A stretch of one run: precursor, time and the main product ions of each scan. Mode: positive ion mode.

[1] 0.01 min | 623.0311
623.031,100;540.005,73;477.987,27;558.015,19;475.991,17;393.966,14;455.988,10;415.973,9
541.011,9;413.975,7;331.952,6;289.940,4;351.959,4

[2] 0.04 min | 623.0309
623.031,100;540.004,73;477.988,27;558.016,21;475.992,17;455.988,13;415.970,10;393.969,8
541.010,6;413.977,6;457.980,5;478.983,4;269.936,4

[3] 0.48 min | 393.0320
156.978,100;174.989,85;192.999,53;138.968,16;275.005,14;110.973,9;211.010,9;293.015,5
157.982,5

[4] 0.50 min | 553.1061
275.005,100;317.052,45;156.978,43;293.015,37;174.989,35;192.999,34;335.063,29;276.009,11
256.994,8;318.058,6;318.969,6;211.009,5;294.020,5;336.979,4;236.962,4

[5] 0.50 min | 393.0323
156.979,100;174.989,94;193.000,56;138.968,18;275.005,14;110.973,9;211.010,8;128.984,5
293.014,4

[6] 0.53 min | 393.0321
156.978,100;174.989,90;192.999,50;275.005,19;138.968,14;110.974,7;211.011,6;293.016,5
128.983,4

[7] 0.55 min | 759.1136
622.029,100;121.062,38;138.089,20;623.032,14

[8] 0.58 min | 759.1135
622.029,100;121.062,35;138.089,19;623.030,13

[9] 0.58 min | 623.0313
623.032,100;540.005,88;477.988,33;558.014,26;455.986,15;393.967,14;475.992,12;415.969,10
541.009,10;413.975,8;331.953,7

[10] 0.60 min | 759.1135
622.029,100;121.062,35;138.089,22;623.033,14

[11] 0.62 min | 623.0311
623.032,100;540.006,81;477.987,31;558.015,27;475.993,19;393.966,13;455.987,12;413.974,10
541.009,10;331.954,9;415.970,8;351.957,6;478.991,5;289.940,5;457.980,5

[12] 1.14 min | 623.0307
623.031,100;540.007,88;477.989,32;558.015,30;475.993,16;393.972,16;455.981,14;415.971,10
541.008,9;413.975,8;331.951,6;351.957,6;457.978,5;291.934,4;349.957,4;559.021,4

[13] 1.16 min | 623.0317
623.031,100;540.005,78;477.989,32;558.014,26;455.986,14;475.994,14;393.971,14;413.971,10
415.971,10;541.006,10;331.952,7;351.955,7;457.984,4;289.942,4;478.987,4

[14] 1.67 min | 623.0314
623.032,100;540.004,74;477.986,28;558.016,24;475.993,14;393.968,12;415.969,9;541.009,9
455.988,8;413.976,8;331.951,6;457.980,6;351.953,4;559.020,4;289.942,4

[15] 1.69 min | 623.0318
623.031,100;540.004,84;477.988,31;558.017,29;455.985,19;393.972,19;475.994,17;541.007,12
415.973,11;351.957,8;413.976,8;353.955,6;457.985,5;331.951,5

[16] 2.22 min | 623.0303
623.032,100;540.005,96;477.988,35;558.019,29;455.986,18;393.971,15;475.996,13;541.007,12
415.972,12;413.976,12;331.952,9;457.979,7;478.994,6;351.957,6;416.960,5;395.964,4
289.939,4

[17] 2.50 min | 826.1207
622.029,100;188.068,37;205.096,20;623.024,12;249.062,7;624.036,5;405.015,5

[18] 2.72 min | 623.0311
623.033,100;540.005,70;477.988,27;558.016,23;475.995,13;393.965,12;413.975,12;415.970,12
455.989,11;331.954,9;541.010,7;457.982,6;289.940,4

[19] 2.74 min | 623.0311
623.033,100;540.005,83;558.018,26;477.990,24;475.994,14;393.969,14;455.985,13;413.974,12
415.971,10;541.011,8;331.952,7;333.947,5;559.011,4;287.945,4;457.985,4;351.959,4
542.007,4

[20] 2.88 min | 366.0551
305.033,100;185.011,69;165.051,62;272.051,39;184.001,34;197.026,24;155.016,22;306.035,21
123.042,20;136.048,18;107.046,15;347.043,15;193.034,15;142.003,13;319.045,13;163.036,12
120.079,12;273.056,11;140.998,11;244.060,11;164.045,11;293.031,11;262.030,9;166.057,9
151.017,7;168.019,7;180.006,7;175.045,7;286.066,7;243.048,7;258.078,6;307.035,6
321.093,6;167.984,6;169.024,6;96.016,6

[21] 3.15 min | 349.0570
289.036,100;169.015,58;256.058,36;168.009,18;135.041,12;163.037,8;290.040,8;303.051,8
331.047,8;165.052,8;167.014,6;261.042,5;136.048,5;227.057,5;291.032,5;257.064,5
123.044,4;137.047,4

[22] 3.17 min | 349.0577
289.036,100;169.015,60;256.057,49;168.008,17;290.039,14;135.041,9;107.045,7;331.045,7
136.048,5;257.059,5;164.043,5;291.039,5;123.040,5;332.051,5;165.047,5;277.033,5
170.015,4;303.051,4

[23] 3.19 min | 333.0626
153.020,100;273.040,84;240.062,57;161.043,35;241.067,20;155.013,15;152.014,14;135.042,11
107.045,10;245.053,10;239.091,9;274.044,9;258.023,9;333.058,9;217.051,9;239.116,9
119.034,9;154.025,8;254.117,8;133.050,7;240.097,7;226.109,7;212.074,7;247.044,7
224.105,7;238.106,6;254.074,6;121.049,5;267.103,5;170.051,5;197.103,5;136.049,5

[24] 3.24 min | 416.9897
238.981,100;221.015,75;163.014,23;240.980,18;127.037,17;85.027,17;290.998,16;145.001,14
218.970,14;97.027,13;189.010,12;291.994,12;146.998,11;200.987,11;198.987,10;231.013,10
254.993,9;219.016,9;182.998,8;309.002,8;236.980,8;242.072,7;102.991,7;158.988,7
290.931,7;326.968,7;415.174,7;133.002,7

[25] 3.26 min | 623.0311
623.032,100;540.005,74;558.017,28;477.989,27;393.971,13;455.986,12;541.008,11;475.993,10
413.973,7;351.956,6;331.952,5;415.972,5;289.938,4;457.983,4;125.989,3

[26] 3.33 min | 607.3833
213.121,100;296.194,88;197.124,33;395.263,22;169.131,17;367.271,10;312.192,9;214.121,9
116.068,8;396.267,8;297.195,7;198.129,6;70.065,5;393.243,5;607.381,5

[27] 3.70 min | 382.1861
382.189,100;379.182,6;262.099,5;293.004,4;296.878,4;379.662,4

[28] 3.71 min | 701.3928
701.394,100;698.363,6;644.008,5;432.321,3;622.031,3;89.059,2

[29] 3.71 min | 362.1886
362.189,100;73.026,20;269.038,20;359.184,19;350.133,17;338.910,16;71.078,14

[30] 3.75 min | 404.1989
404.200,100;401.694,4;305.149,3;304.965,3;316.859,3

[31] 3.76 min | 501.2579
501.259,100;498.252,12;498.747,12;499.244,11;322.210,7

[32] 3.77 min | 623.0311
623.032,100;540.005,81;477.987,25;558.017,24;393.969,17;475.995,12;455.985,11;415.972,9
413.981,9;541.008,7;331.954,7;351.959,6;457.980,4;289.939,4

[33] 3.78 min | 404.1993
404.199,100;306.995,7;375.174,5

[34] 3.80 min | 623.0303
623.031,100;540.007,80;477.987,31;475.992,21;558.016,20;393.970,15;455.985,14;415.972,10
541.008,8;413.972,7;331.953,7;457.978,6;395.960,5;351.959,5;291.936,5

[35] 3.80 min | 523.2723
523.270,100;520.265,14;520.760,9;521.266,3;133.082,3

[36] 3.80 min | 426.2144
426.212,100;423.208,4;401.193,3;214.913,3;173.079,3;220.931,2

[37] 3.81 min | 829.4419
829.437,100

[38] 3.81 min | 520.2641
520.260,100;163.037,21;294.611,16;323.098,16

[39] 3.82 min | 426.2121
426.213,100;335.157,5;423.687,5;86.094,4;423.195,3;177.109,3;379.179,3

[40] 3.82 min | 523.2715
523.272,100;520.260,14;520.768,12;412.854,3;245.122,3;181.020,3

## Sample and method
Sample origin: Homo sapiens
MS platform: maXis
Preparation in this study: Stool extracted overnight at 4 C in 70% methanol with sulfamethoxazole standard, diluted 1:4; Kinetex C18 UPLC, Bruker maxis qTOF, positive mode, data-dependent MS2.
Material: feces
Clinical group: Crohn's disease
Project: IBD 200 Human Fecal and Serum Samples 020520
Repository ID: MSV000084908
